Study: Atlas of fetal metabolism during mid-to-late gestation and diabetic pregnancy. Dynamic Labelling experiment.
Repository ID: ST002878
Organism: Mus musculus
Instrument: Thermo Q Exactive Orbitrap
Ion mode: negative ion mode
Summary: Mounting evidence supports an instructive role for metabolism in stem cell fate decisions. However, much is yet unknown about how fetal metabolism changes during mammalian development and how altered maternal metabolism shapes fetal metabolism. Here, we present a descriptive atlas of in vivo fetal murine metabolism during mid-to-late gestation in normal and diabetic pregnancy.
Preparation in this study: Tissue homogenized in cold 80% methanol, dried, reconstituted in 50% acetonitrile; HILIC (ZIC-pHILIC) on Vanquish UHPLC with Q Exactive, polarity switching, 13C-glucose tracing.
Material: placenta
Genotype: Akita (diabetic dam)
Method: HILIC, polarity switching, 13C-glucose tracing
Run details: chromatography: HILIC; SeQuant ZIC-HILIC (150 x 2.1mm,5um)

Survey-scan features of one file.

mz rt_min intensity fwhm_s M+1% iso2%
246.145 7.94 3.1e4 17 - -
425.129 7.94 2.2e4 24 - -
152.045 7.94 2.0e4 20 - -
200.056 7.94 1.9e4 17 - -
377.084 8.00 1.9e5 20 15 35
258.038 8.00 1.6e5 21 - -
253.049 8.00 1.5e5 27 - -
644.028 8.00 1.4e5 17 - -
282.038 8.00 1.4e5 17 - -
611.088 8.00 1.2e5 20 - -
243.047 8.00 1.0e5 30 - -
305.543 8.00 6.9e4 17 - -
666.010 8.00 6.9e4 14 - -
208.933 8.00 5.2e4 20 - -
102.026 8.00 4.8e4 24 - -
404.103 8.00 4.3e4 27 - -
343.123 8.00 4.0e4 14 - -
151.519 8.00 4.0e4 17 - -
226.995 8.00 3.2e4 20 - -
199.096 8.00 1.7e4 66 - -
142.086 8.00 1.7e4 59 - -
251.003 8.06 2.0e5 14 - -
290.087 8.06 1.9e5 20 - -
427.041 8.06 1.4e5 17 - -
221.065 8.06 1.3e5 30 - -
635.120 8.06 1.1e5 17 - -
341.108 8.06 1.1e5 34 - -
337.077 8.06 7.7e4 20 - -
122.023 8.06 6.7e4 30 - -
140.070 8.06 6.4e4 33 - -
588.073 8.06 6.0e4 17 - -
166.014 8.06 5.1e4 17 - -
323.047 8.06 4.9e4 43 - -
401.004 8.06 4.6e4 14 - -
213.077 8.06 2.3e4 56 - -
172.969 8.06 1.9e4 50 - -
769.073 8.12 1.7e5 14 - -
260.088 8.12 1.3e5 20 - -
791.055 8.12 1.2e5 14 - -
324.944 8.12 1.0e5 17 - -
396.113 8.12 9.9e4 27 - -
511.104 8.12 9.1e4 17 - -
267.957 8.12 7.9e4 17 - -
202.071 8.12 7.3e4 27 - -
246.967 8.12 6.9e4 20 - -
194.905 8.12 6.5e4 37 - -
171.999 8.12 6.3e4 20 - -
331.071 8.12 3.1e4 20 - -
132.866 8.12 2.2e4 33 - -
126.904 8.12 1.7e4 56 - -
466.012 8.17 1.4e5 16 - -
198.052 8.17 1.4e5 13 - -
589.021 8.17 1.3e5 13 - -
263.941 8.17 1.2e5 23 - -
290.967 8.17 1.1e5 16 - -
201.985 8.17 9.6e4 20 - -
270.967 8.17 9.6e4 20 - -
306.988 8.17 9.1e4 16 - -
346.975 8.17 8.7e4 13 - -
318.986 8.17 8.6e4 16 - -
140.004 8.17 8.5e4 20 - -
177.966 8.17 7.4e4 20 - -
210.985 8.17 6.8e4 20 - -
240.017 8.17 6.8e4 13 - -
201.050 8.17 6.5e4 20 - -
571.126 8.17 5.0e4 13 - -
80.010 8.17 4.2e4 167 - -
384.965 8.17 4.1e4 13 - -
392.012 8.17 3.8e4 16 - -
448.111 8.17 3.6e4 30 - -
497.100 8.17 3.5e4 13 - -
463.976 8.17 3.4e4 13 - -
276.083 8.17 3.2e4 14 - -
228.027 8.17 3.2e4 20 - -
279.915 8.17 3.2e4 16 - -
194.996 8.17 2.6e4 16 - -
215.055 8.17 2.4e4 131 - -
197.969 8.17 1.8e4 13 - -
180.003 8.23 1.5e5 23 - -
351.098 8.23 1.3e5 23 - -
444.030 8.23 1.3e5 16 - -
340.996 8.23 9.1e4 16 - -
467.089 8.23 9.0e4 16 - -
246.072 8.23 7.3e4 16 - -
281.952 8.23 4.1e4 29 - -
228.061 8.23 3.5e4 16 - -
294.082 8.23 3.4e4 17 - -
189.003 8.23 3.0e4 13 - -
503.997 8.23 2.8e4 16 - -
188.034 8.23 2.5e4 62 - -
123.044 8.23 1.7e4 33 - -
224.082 8.23 1.7e4 94 - -
400.988 8.28 1.9e5 10 - -
261.007 8.28 1.6e5 16 - -
439.084 8.28 1.6e5 13 - -
142.015 8.28 1.5e5 20 - -
221.059 8.28 1.4e5 16 - -
422.970 8.28 1.4e5 13 - -
140.005 8.28 1.2e5 16 - -
241.959 8.28 1.1e5 20 - -
105.018 8.28 9.7e4 16 - -
314.018 8.28 6.7e4 33 - -
231.026 8.28 6.2e4 20 - -
141.008 8.28 5.8e4 20 - -
96.964 8.28 5.3e4 13 - -
663.046 8.28 4.2e4 13 - -
399.045 8.28 3.7e4 16 - -
323.061 8.28 3.6e4 16 - -
163.023 8.28 3.4e4 19 - -
316.043 8.28 2.8e4 13 - -
313.003 8.28 2.2e4 27 - -
140.916 8.33 2.2e5 26 - -
622.067 8.33 1.4e5 19 - -
357.946 8.33 1.4e5 19 - -
266.087 8.33 1.4e5 20 - -
232.021 8.33 1.3e5 23 - -
297.955 8.33 1.2e5 13 - -
326.988 8.33 1.1e5 16 - -
138.979 8.33 1.1e5 26 - -
545.979 8.33 6.2e4 13 - -
279.944 8.33 5.9e4 13 - -
275.943 8.33 5.2e4 16 - -
494.166 8.33 3.7e4 16 - -
348.969 8.33 3.5e4 16 - -
325.076 8.33 3.4e4 13 - -
71.012 8.39 1.7e5 10 - -
379.928 8.39 1.3e5 19 - -
303.933 8.39 4.2e4 36 - -
260.124 8.39 4.0e4 16 - -
341.087 8.39 3.6e4 13 - -
455.923 8.39 3.1e4 13 - -
395.902 8.39 2.9e4 16 - -
399.902 8.39 2.5e4 16 - -
401.910 8.39 2.2e4 23 - -
439.894 8.39 1.8e4 13 - -
155.070 8.39 1.4e4 36 - -
238.976 8.44 1.3e5 16 - -
118.012 8.44 1.2e5 26 - -
308.056 8.44 1.1e5 33 - -
72.992 8.44 9.1e4 26 - -
274.024 8.44 8.4e4 16 - -
308.991 8.44 7.3e4 10 - -
252.972 8.44 6.5e4 16 - -
477.904 8.44 6.3e4 19 - -
90.026 8.44 5.9e4 30 - -
154.995 8.44 5.6e4 20 - -
96.971 8.44 5.5e4 23 - -
499.887 8.44 5.2e4 19 - -
185.075 8.44 5.0e4 29 - -
386.968 8.44 4.8e4 29 - -
575.881 8.44 3.1e4 13 - -
229.092 8.44 2.8e4 23 - -
597.863 8.44 2.7e4 20 - -
353.148 8.44 2.6e4 43 - -
105.036 8.44 2.5e4 23 - -
198.917 8.49 2.2e5 29 - -
265.042 8.49 2.2e5 26 - -
336.886 8.49 1.8e5 16 - -
189.050 8.49 1.6e5 23 - -
356.998 8.49 1.3e5 16 - -
292.922 8.49 1.3e5 13 - -
136.961 8.49 1.1e5 30 - -
307.150 8.49 9.1e4 16 - -
434.862 8.49 8.9e4 16 - -
220.883 8.49 8.6e4 19 - -
158.924 8.49 8.4e4 29 - -
98.972 8.49 8.1e4 29 - -
220.899 8.49 8.1e4 33 - -
334.878 8.49 7.9e4 13 - -
378.980 8.49 7.8e4 23 - -
316.953 8.49 7.5e4 20 - -
451.125 8.49 7.4e4 23 - -
318.875 8.49 7.4e4 23 - -
296.122 8.49 7.1e4 16 - -
412.881 8.49 6.5e4 13 - -
196.894 8.49 5.6e4 19 - -
254.936 8.49 4.9e4 20 - -
746.281 8.49 4.3e4 13 - -
356.860 8.49 4.2e4 20 - -
232.901 8.49 3.7e4 23 - -
445.018 8.49 3.6e4 13 - -
232.129 8.49 3.3e4 20 - -
236.873 8.49 3.2e4 23 - -
134.924 8.49 3.2e4 26 - -
133.004 8.49 3.1e4 16 - -
330.878 8.49 2.7e4 13 - -
78.960 8.49 2.6e4 23 - -
619.844 8.49 2.4e4 16 - -
132.996 8.49 2.2e4 20 - -
156.947 8.49 1.7e4 20 - -
279.566 8.55 1.7e5 20 21 -
456.845 8.55 7.7e4 20 - -
238.909 8.55 6.6e4 40 - -
96.972 8.55 5.0e4 26 - -
314.879 8.55 4.7e4 23 - -
202.118 8.55 4.3e4 20 - -
336.061 8.55 3.8e4 13 - -
180.899 8.55 3.7e4 16 - -
576.803 8.55 3.3e4 13 - -
396.852 8.55 3.3e4 23 - -
387.116 8.55 3.0e4 13 - -
261.037 8.55 2.9e4 13 - -
272.947 8.55 2.8e4 13 - -
340.857 8.55 2.8e4 23 - -
264.038 8.55 2.6e4 23 - -
349.020 8.60 2.0e5 17 27 -
152.985 8.60 9.6e4 34 - -
152.001 8.60 7.4e4 37 - -
348.025 8.60 5.5e4 13 - -
195.991 8.60 5.0e4 13 - -
565.010 8.60 4.9e4 13 - -
582.120 8.60 4.8e4 17 - -
276.894 8.60 3.6e4 33 - -
196.928 8.60 2.7e4 78 - -
167.943 8.60 2.5e4 68 - -
276.865 8.60 2.5e4 37 - -
190.971 8.60 2.4e4 20 - -
498.938 8.60 2.1e4 13 - -
117.054 8.60 1.3e4 17 - -
467.032 8.66 1.1e5 17 - -
133.018 8.66 1.1e5 26 - -
260.891 8.66 8.3e4 47 - -
313.968 8.66 4.9e4 13 - -
263.035 8.66 4.3e4 23 - -
300.884 8.66 3.1e4 51 - -
398.129 8.66 2.7e4 20 - -
240.889 8.66 2.1e4 78 - -
173.081 8.66 1.9e4 78 - -
321.062 8.72 1.9e5 13 - -
240.546 8.72 1.2e5 20 - -
235.990 8.72 9.4e4 17 - -
504.082 8.72 8.3e4 17 - -
435.117 8.72 5.2e4 13 - -
158.943 8.72 4.8e4 82 - -
392.941 8.72 4.2e4 13 - -
238.994 8.72 3.7e4 13 - -
651.114 8.72 3.5e4 13 - -
294.049 8.72 3.3e4 14 - -
143.045 8.72 2.9e4 20 - -
358.868 8.72 2.5e4 23 - -
298.876 8.72 1.9e4 30 - -
721.095 8.72 1.6e4 14 - -
201.037 8.77 1.8e5 17 - -
277.032 8.77 1.8e5 14 - -
601.137 8.77 1.7e5 27 21 -
292.042 8.77 1.7e5 20 - -
299.014 8.77 1.5e5 14 - -
293.046 8.77 9.0e4 20 - -
320.996 8.77 7.2e4 13 - -
199.000 8.77 6.9e4 20 - -
141.018 8.77 6.0e4 17 - -
285.018 8.77 5.1e4 14 - -
160.961 8.77 2.3e4 14 - -
235.912 8.77 2.0e4 20 - -
75.007 8.83 1.1e5 37 - -
221.011 8.83 9.0e4 17 - -
228.995 8.83 8.9e4 30 - -
125.023 8.83 8.1e4 17 - -
360.009 8.83 7.9e4 17 - -
444.090 8.83 7.7e4 13 - -
99.007 8.83 7.4e4 17 - -
215.032 8.83 6.9e4 17 - -
143.033 8.83 6.1e4 27 - -
157.010 8.83 5.7e4 27 - -
205.051 8.83 5.5e4 13 - -
159.028 8.83 5.3e4 13 - -
605.191 8.83 4.9e4 58 - -
199.968 8.83 4.2e4 27 - -
348.954 8.83 3.3e4 20 - -
295.965 8.83 3.2e4 48 - -
644.179 8.83 2.8e4 21 - -
239.002 8.83 2.7e4 14 - -
421.074 8.83 2.1e4 17 - -
267.957 8.83 1.6e4 58 - -
192.022 8.83 1.5e4 44 - -
94.028 8.83 1.2e4 24 - -
383.118 8.89 2.0e5 27 19 -
168.989 8.89 1.5e5 17 - -
405.100 8.89 1.5e5 24 16 -
319.043 8.89 1.2e5 31 20 -
425.128 8.89 1.1e5 27 20 -
221.065 8.89 1.1e5 27 - -
426.063 8.89 1.1e5 14 - -
443.139 8.89 6.0e4 31 - -
271.104 8.89 5.8e4 14 - -
281.087 8.89 4.8e4 27 - -
262.993 8.89 4.7e4 21 - -
171.999 8.89 2.9e4 41 - -
263.076 8.89 2.6e4 21 - -
246.967 8.89 2.4e4 14 - -
273.061 8.89 2.3e4 14 - -
172.061 8.89 1.7e4 17 - -
184.061 8.89 1.4e4 112 - -
111.019 8.94 1.4e5 24 - -
522.040 8.94 1.1e5 17 - -
453.019 8.94 7.4e4 17 - -
685.004 8.94 7.1e4 17 - -
706.986 8.94 5.7e4 17 - -
259.012 8.94 4.8e4 34 - -
296.007 8.94 4.6e4 31 - -
590.037 8.94 3.5e4 14 - -
593.048 8.94 3.1e4 14 - -
728.968 8.94 3.0e4 14 - -
331.071 8.94 2.0e4 59 - -
150.029 8.94 1.9e4 78 - -
132.029 9.00 1.6e5 24 - -
469.043 9.00 1.4e5 17 - -
304.060 9.00 1.2e5 17 - -
402.079 9.00 9.3e4 17 - -
609.009 9.00 8.6e4 17 - -
535.035 9.00 8.2e4 27 - -
272.088 9.00 7.6e4 21 - -
175.035 9.00 5.5e4 14 - -
283.524 9.00 5.3e4 14 - -
285.030 9.00 5.2e4 14 - -
630.991 9.00 3.3e4 14 - -
539.137 9.00 3.3e4 14 - -
545.037 9.00 2.9e4 14 - -
132.866 9.00 2.7e4 24 - -
364.081 9.00 1.6e4 14 - -
280.882 9.00 1.3e4 52 - -
203.103 9.06 1.1e5 14 - -
258.991 9.06 9.1e4 17 - -
224.915 9.06 7.8e4 72 - -
351.056 9.06 6.3e4 17 - -
198.935 9.06 2.8e4 69 - -
199.096 9.06 1.5e4 625 - -
142.086 9.06 1.3e4 34 - -
151.050 9.06 1.3e4 21 - -
232.924 9.11 1.8e5 21 - -
536.067 9.11 1.6e5 17 17 -
384.031 9.11 1.4e5 17 - -
200.985 9.11 4.2e4 24 - -
406.013 9.11 4.2e4 14 - -
264.908 9.11 3.0e4 62 - -
282.084 9.11 2.7e4 14 - -
411.088 9.11 2.3e4 45 - -
156.943 9.11 2.2e4 17 - -
307.994 9.11 1.5e4 41 - -
378.980 9.17 5.0e4 17 - -
212.953 9.17 3.2e4 14 - -
263.041 9.17 2.8e4 27 - -
149.059 9.17 1.3e4 38 - -
145.013 9.17 1.2e4 17 - -
262.032 9.23 2.1e5 17 26 17
209.029 9.23 1.9e5 24 - -
336.999 9.23 1.4e5 17 - -
199.000 9.23 1.2e5 20 - -
138.979 9.23 4.4e4 14 - -
440.026 9.23 3.8e4 14 - -
356.998 9.23 3.6e4 14 - -
160.961 9.23 3.4e4 14 - -
383.999 9.23 1.9e4 14 - -
140.985 9.23 1.5e4 75 - -
149.008 9.23 1.5e4 17 - -
182.987 9.23 1.4e4 38 - -
125.059 9.23 1.2e4 45 - -
234.913 9.29 2.2e5 17 - -
346.055 9.29 1.3e5 21 - -
252.923 9.29 1.3e5 17 - -
139.006 9.29 1.2e5 106 - -
625.945 9.29 1.1e5 17 - -
349.053 9.29 9.9e4 24 - -
647.927 9.29 9.9e4 17 - -
103.002 9.29 8.8e4 21 - -
571.932 9.29 8.8e4 17 - -
312.890 9.29 8.2e4 17 - -
414.976 9.29 7.2e4 14 - -
543.942 9.29 7.1e4 17 - -
158.924 9.29 6.8e4 14 - -
669.909 9.29 6.6e4 17 - -
565.924 9.29 5.4e4 17 - -
291.083 9.29 5.4e4 14 - -
373.099 9.29 4.4e4 14 - -
168.980 9.29 4.4e4 20 - -
294.879 9.29 4.3e4 14 - -
390.980 9.29 3.8e4 14 - -
265.147 9.29 3.6e4 109 - -
123.901 9.29 3.4e4 154 - -
330.901 9.29 2.9e4 38 - -
73.913 9.29 2.6e4 21 - -
691.891 9.29 2.5e4 14 - -
235.912 9.29 2.3e4 14 - -
136.990 9.29 1.7e4 95 - -
338.886 9.29 1.4e4 17 - -
127.013 9.29 1.3e4 28 - -
208.097 9.29 1.2e4 31 - -
307.150 9.34 1.0e5 17 - -
323.028 9.34 6.5e4 17 - -
189.087 9.34 6.2e4 14 - -
424.976 9.34 5.5e4 17 - -
308.977 9.34 5.2e4 17 - -
187.108 9.34 4.8e4 14 - -
593.914 9.34 4.6e4 17 - -
318.093 9.34 4.3e4 14 - -
211.000 9.34 3.8e4 17 - -
275.009 9.34 3.8e4 14 - -
118.997 9.34 2.1e4 20 - -
446.958 9.34 1.9e4 14 - -
269.248 9.34 1.8e4 605 - -
